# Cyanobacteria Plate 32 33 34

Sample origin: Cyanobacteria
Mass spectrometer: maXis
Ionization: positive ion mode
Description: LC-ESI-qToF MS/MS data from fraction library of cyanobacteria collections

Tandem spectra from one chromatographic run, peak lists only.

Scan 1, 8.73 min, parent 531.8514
mass/charge height
133.085 30.6
144.077 13.3
188.104 16.3
395.225 26.2
520.358 16.5
520.858 30.4
521.364 14.3
528.872 13.8
529.874 13.6
531.851 100.0

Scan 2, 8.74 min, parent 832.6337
mass/charge height
115.075 8.6
133.085 16.0
175.131 13.0
177.111 12.6
215.140 11.2
563.364 9.3
607.400 8.2
815.611 14.5
830.575 12.4
832.634 100.0

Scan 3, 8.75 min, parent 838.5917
mass/charge height
157.102 10.1
175.134 9.0
313.272 8.2
337.279 8.1
448.298 8.3
549.369 6.3
615.500 6.7
834.633 8.4
836.599 6.7
838.593 100.0

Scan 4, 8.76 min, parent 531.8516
mass/charge height
210.113 21.0
254.145 27.9
395.730 22.7
461.265 20.5
505.252 26.7
516.241 22.7
520.361 30.3
520.865 36.5
529.404 26.1
531.850 100.0

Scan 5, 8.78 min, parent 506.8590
mass/charge height
133.085 52.2
144.076 41.8
177.113 37.0
188.102 41.6
373.210 75.6
373.710 40.7
495.867 42.0
498.344 100.0
498.848 73.7
506.857 35.7

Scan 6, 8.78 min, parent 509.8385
mass/charge height
188.100 18.4
232.131 15.0
373.212 30.3
373.713 15.5
437.233 13.6
498.342 14.0
498.847 20.3
506.858 13.0
507.360 11.9
509.838 100.0

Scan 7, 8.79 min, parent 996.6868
mass/charge height
101.059 17.5
219.160 10.5
991.732 22.5
992.253 15.1
992.727 16.3
996.690 100.0

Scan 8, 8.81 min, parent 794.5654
mass/charge height
175.131 11.1
239.235 6.0
313.277 9.1
324.227 6.6
433.267 5.6
465.247 10.0
491.324 6.2
790.491 5.9
792.586 7.3
794.566 100.0

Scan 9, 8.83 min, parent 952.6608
mass/charge height
177.114 5.5
205.144 5.0
219.158 6.0
359.256 5.1
947.705 6.2
948.709 9.5
949.702 5.7
952.660 100.0

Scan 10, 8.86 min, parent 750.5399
mass/charge height
147.100 10.9
186.125 7.7
219.157 5.8
389.253 6.8
477.299 5.8
478.257 6.3
593.393 7.0
665.440 5.8
746.577 10.4
750.542 100.0

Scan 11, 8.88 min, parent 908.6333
mass/charge height
143.109 5.4
161.118 7.0
173.116 7.2
175.132 7.0
208.139 6.1
593.387 7.2
607.395 5.8
904.685 11.5
905.682 7.5
908.636 100.0

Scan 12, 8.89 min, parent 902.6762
mass/charge height
97.103 15.1
103.075 7.7
109.100 12.0
117.089 13.2
130.099 7.8
133.086 31.7
161.119 9.2
175.132 9.7
177.113 8.2
902.676 100.0

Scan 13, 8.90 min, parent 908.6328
mass/charge height
117.093 13.6
147.098 12.8
157.121 8.9
161.116 14.7
173.116 13.8
205.142 9.5
234.180 9.0
549.352 13.3
904.690 17.5
908.635 100.0

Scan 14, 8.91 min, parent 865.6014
mass/charge height
117.092 5.2
133.089 6.3
161.118 10.7
233.173 5.8
339.296 8.0
504.321 5.7
548.338 5.3
563.372 5.5
863.602 100.0
865.610 26.8

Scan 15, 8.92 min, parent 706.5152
mass/charge height
97.065 7.1
115.076 7.0
136.098 8.5
157.104 14.6
173.114 15.7
277.198 14.1
491.315 11.3
588.435 16.3
703.473 8.1
706.516 100.0

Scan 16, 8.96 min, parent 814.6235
mass/charge height
130.100 9.9
133.085 11.0
173.115 7.3
175.133 8.0
179.119 7.1
233.175 6.2
797.593 7.6
798.599 9.4
811.457 8.6
814.624 100.0

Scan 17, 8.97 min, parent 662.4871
mass/charge height
157.115 8.8
214.136 13.3
433.277 12.5
529.366 9.1
549.360 10.7
550.366 14.3
563.373 9.7
591.369 11.0
651.413 8.5
662.489 100.0

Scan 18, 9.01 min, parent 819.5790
mass/charge height
117.091 9.7
173.118 7.3
175.133 9.0
233.173 8.4
433.278 6.9
737.496 7.8
815.625 9.0
816.633 8.2
817.498 6.6
819.580 100.0

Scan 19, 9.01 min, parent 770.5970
mass/charge height
133.084 21.2
137.128 5.9
177.114 8.1
219.159 6.9
274.194 6.0
505.343 6.6
529.323 6.2
753.572 16.9
754.580 12.1
770.597 100.0

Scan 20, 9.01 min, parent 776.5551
mass/charge height
117.092 8.6
186.127 9.0
231.160 5.3
233.172 9.3
259.197 5.4
285.237 6.6
313.274 5.8
621.417 8.3
774.588 5.5
776.554 100.0

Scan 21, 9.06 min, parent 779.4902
mass/charge height
301.089 31.3
373.111 23.5
469.275 54.3
541.297 41.3
597.363 23.2
761.470 20.5
775.553 90.1
776.554 70.6
777.556 44.1
779.488 100.0

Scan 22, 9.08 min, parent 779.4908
mass/charge height
301.094 10.7
469.281 20.2
541.296 28.6
555.309 12.0
611.374 12.4
651.409 20.0
652.412 13.0
775.553 11.6
777.556 11.6
779.490 100.0

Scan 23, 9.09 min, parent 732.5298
mass/charge height
179.117 3.3
185.117 3.3
219.160 3.1
273.184 3.3
291.211 2.9
343.204 3.1
665.438 2.3
728.575 8.1
729.419 2.9
732.531 100.0

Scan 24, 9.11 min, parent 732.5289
mass/charge height
115.076 7.1
133.087 4.8
147.099 4.7
159.099 5.0
186.119 7.9
264.188 4.9
505.340 5.7
651.426 5.2
728.570 8.0
732.530 100.0

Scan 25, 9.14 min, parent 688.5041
mass/charge height
115.074 6.6
161.115 10.1
176.134 5.9
208.140 8.2
321.200 6.5
593.393 6.6
621.416 8.1
651.428 7.9
665.446 7.6
688.504 100.0

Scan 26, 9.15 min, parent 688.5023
mass/charge height
115.077 8.2
117.091 10.4
175.134 9.7
277.199 8.0
295.201 9.2
389.250 8.5
447.294 8.8
593.383 9.0
637.406 8.5
688.503 100.0

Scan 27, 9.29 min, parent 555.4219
mass/charge height
175.137 5.5
555.422 100.0

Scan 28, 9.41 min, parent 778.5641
mass/charge height
264.271 21.2
265.255 26.6
282.278 67.5
283.282 14.9
300.291 29.0
584.526 24.4
585.527 20.6
602.533 100.0
603.539 66.7
778.569 58.3

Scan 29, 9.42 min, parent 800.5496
mass/charge height
97.064 7.5
161.116 10.3
165.120 7.8
175.132 12.5
179.117 8.6
206.151 8.1
233.174 11.2
577.479 8.4
587.457 7.6
800.547 100.0

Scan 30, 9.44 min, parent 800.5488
mass/charge height
47.065 8.4
157.125 6.9
161.120 9.4
175.134 16.6
233.175 7.4
516.315 7.2
624.514 33.1
625.517 12.2
626.519 7.9
800.553 100.0

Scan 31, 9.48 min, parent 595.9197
mass/charge height
133.086 13.6
135.116 11.3
261.259 20.5
279.265 20.1
297.279 100.0
298.282 23.9
585.428 11.7
593.442 12.0
593.945 13.1
595.924 41.8

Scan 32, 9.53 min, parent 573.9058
mass/charge height
133.086 55.6
144.077 26.5
177.111 34.7
188.105 25.7
562.909 37.1
563.913 23.4
565.394 54.6
565.891 35.4
571.927 25.0
573.906 100.0

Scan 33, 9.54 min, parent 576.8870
mass/charge height
133.085 18.2
210.119 14.6
439.751 13.6
565.394 16.5
565.893 22.6
566.401 15.2
573.904 24.7
574.409 42.6
574.909 21.2
576.884 100.0

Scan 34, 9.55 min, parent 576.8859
mass/charge height
133.087 18.9
144.077 14.1
177.114 12.6
188.104 14.9
254.142 23.6
565.890 19.9
566.390 28.5
573.908 31.2
574.407 43.8
576.884 100.0

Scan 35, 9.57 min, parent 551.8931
mass/charge height
133.085 54.1
177.112 31.6
188.102 32.3
232.127 31.2
417.237 43.8
525.288 29.8
543.379 100.0
543.880 28.8
544.385 35.2
551.893 84.5

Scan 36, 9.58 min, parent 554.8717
mass/charge height
133.088 17.2
166.092 21.2
177.112 15.5
188.102 12.4
221.129 13.3
417.750 14.0
543.885 33.6
552.399 14.3
552.899 24.1
554.875 100.0

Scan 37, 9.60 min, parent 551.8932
mass/charge height
133.086 56.0
177.111 40.5
221.137 34.3
341.343 29.4
417.240 47.8
417.743 34.3
540.901 39.6
543.382 64.8
543.877 32.7
551.891 100.0

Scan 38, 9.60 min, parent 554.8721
mass/charge height
133.087 12.5
166.087 22.3
210.121 14.3
232.126 15.1
417.241 18.5
543.374 15.5
543.884 32.3
551.898 22.2
552.396 24.7
554.873 100.0

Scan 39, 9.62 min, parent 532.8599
mass/charge height
172.096 12.2
254.144 14.6
395.232 30.2
521.367 13.0
521.867 33.8
522.369 12.3
529.884 13.4
530.377 30.9
531.335 12.5
532.862 100.0

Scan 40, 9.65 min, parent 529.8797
mass/charge height
133.087 84.1
177.110 43.1
188.104 52.0
276.154 39.3
518.885 63.4
521.366 100.0
521.866 45.9
525.286 33.6
527.387 63.6
529.881 73.6

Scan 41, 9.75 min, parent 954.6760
mass/charge height
133.085 8.0
173.115 9.9
433.277 13.2
535.344 11.6
679.458 7.6
897.599 11.5
949.706 9.4
950.722 21.5
951.726 10.3
954.675 100.0

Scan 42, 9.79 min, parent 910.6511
mass/charge height
115.075 10.1
117.091 10.4
161.119 11.4
173.116 13.4
175.134 13.7
231.158 10.7
549.363 10.8
621.409 10.3
906.696 14.1
910.648 100.0

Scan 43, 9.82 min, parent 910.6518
mass/charge height
103.077 20.9
115.078 23.7
117.091 24.6
147.102 18.8
173.117 23.6
175.135 27.1
179.117 26.7
433.271 22.4
535.347 19.2
910.657 100.0

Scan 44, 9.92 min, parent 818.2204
mass/charge height
117.092 27.8
133.086 38.7
161.116 30.7
563.383 27.5
591.497 31.9
621.425 26.8
815.572 28.6
816.567 32.7
816.642 100.0
818.220 49.3

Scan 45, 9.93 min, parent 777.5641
mass/charge height
101.080 5.2
147.101 6.1
215.145 5.6
505.333 5.8
637.412 7.2
652.449 6.7
709.468 6.0
723.484 7.8
773.612 9.2
777.570 100.0

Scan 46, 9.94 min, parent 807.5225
mass/charge height
117.090 13.2
173.116 13.5
233.173 16.3
301.141 16.5
389.250 11.1
413.266 100.0
414.269 55.4
447.288 9.6
804.571 9.9
807.522 23.9

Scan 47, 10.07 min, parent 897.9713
mass/charge height
117.092 84.9
161.119 85.3
175.133 100.0
233.172 75.3
433.276 63.5
549.362 65.0
607.400 89.5
709.468 97.0
781.530 86.5
897.973 95.3

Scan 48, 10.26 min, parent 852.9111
mass/charge height
117.091 16.8
563.380 15.9
607.404 21.8
665.445 14.3
781.523 14.6
849.275 21.5
850.589 29.3
850.926 58.7
851.252 59.9
852.910 100.0

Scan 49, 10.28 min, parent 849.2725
mass/charge height
117.091 100.0
175.133 93.8
389.250 85.3
447.291 81.4
563.377 69.1
621.417 71.5
665.442 94.0
679.458 89.2
781.528 68.0
849.276 86.8

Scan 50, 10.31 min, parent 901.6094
mass/charge height
173.118 19.5
331.204 18.6
447.290 18.1
593.385 18.5
607.401 19.4
898.310 18.0
899.289 43.0
899.622 46.4
899.955 60.5
901.610 100.0

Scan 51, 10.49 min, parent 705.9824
mass/charge height
389.251 69.9
447.293 90.6
491.316 83.4
505.336 98.9
549.362 84.1
607.402 79.0
665.444 70.3
702.474 68.1
702.802 100.0
705.983 72.6

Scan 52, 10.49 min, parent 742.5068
mass/charge height
117.091 61.6
433.278 34.3
505.334 40.6
549.362 43.7
607.406 53.4
651.427 41.9
679.450 34.6
695.448 35.9
738.502 34.0
742.502 100.0

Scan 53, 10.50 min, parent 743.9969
mass/charge height
117.091 26.0
175.133 20.8
433.279 20.6
491.324 21.4
505.337 20.8
593.386 28.0
607.406 31.3
651.432 26.4
723.482 21.1
743.999 100.0

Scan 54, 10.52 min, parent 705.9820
mass/charge height
117.092 62.7
175.133 67.4
447.295 63.5
491.319 100.0
563.372 56.7
607.400 92.6
651.432 62.2
702.471 75.0
702.804 90.8
705.983 81.4

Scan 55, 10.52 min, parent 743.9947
mass/charge height
173.117 33.6
175.132 34.7
447.292 32.4
491.319 31.2
563.379 32.8
607.404 41.9
695.456 44.8
723.485 36.4
742.258 41.1
743.997 100.0

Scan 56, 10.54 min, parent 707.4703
mass/charge height
117.090 20.7
447.293 20.9
491.319 20.5
549.362 31.2
563.374 20.1
593.385 25.7
607.403 20.3
637.414 20.7
651.432 21.6
707.476 100.0

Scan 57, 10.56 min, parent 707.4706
mass/charge height
117.092 22.4
433.276 11.6
447.298 13.4
491.322 17.2
505.332 21.4
535.343 12.7
549.361 21.0
607.403 19.6
665.444 16.6
707.471 100.0

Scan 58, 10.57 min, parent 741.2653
mass/charge height
161.117 72.1
175.131 64.7
447.292 68.3
491.316 68.5
593.390 89.7
607.402 66.2
651.422 63.4
695.449 74.1
709.470 91.9
741.265 100.0

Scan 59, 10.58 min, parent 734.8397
mass/charge height
505.336 42.2
535.342 42.6
549.354 57.3
607.402 46.9
621.418 40.5
732.485 84.4
732.742 94.5
732.989 100.0
733.241 62.1
734.842 47.5

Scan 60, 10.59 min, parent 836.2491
mass/charge height
115.076 37.5
175.132 44.1
447.293 32.4
505.335 37.6
563.377 40.4
833.554 54.8
833.896 63.0
834.251 52.9
834.585 34.9
836.248 100.0
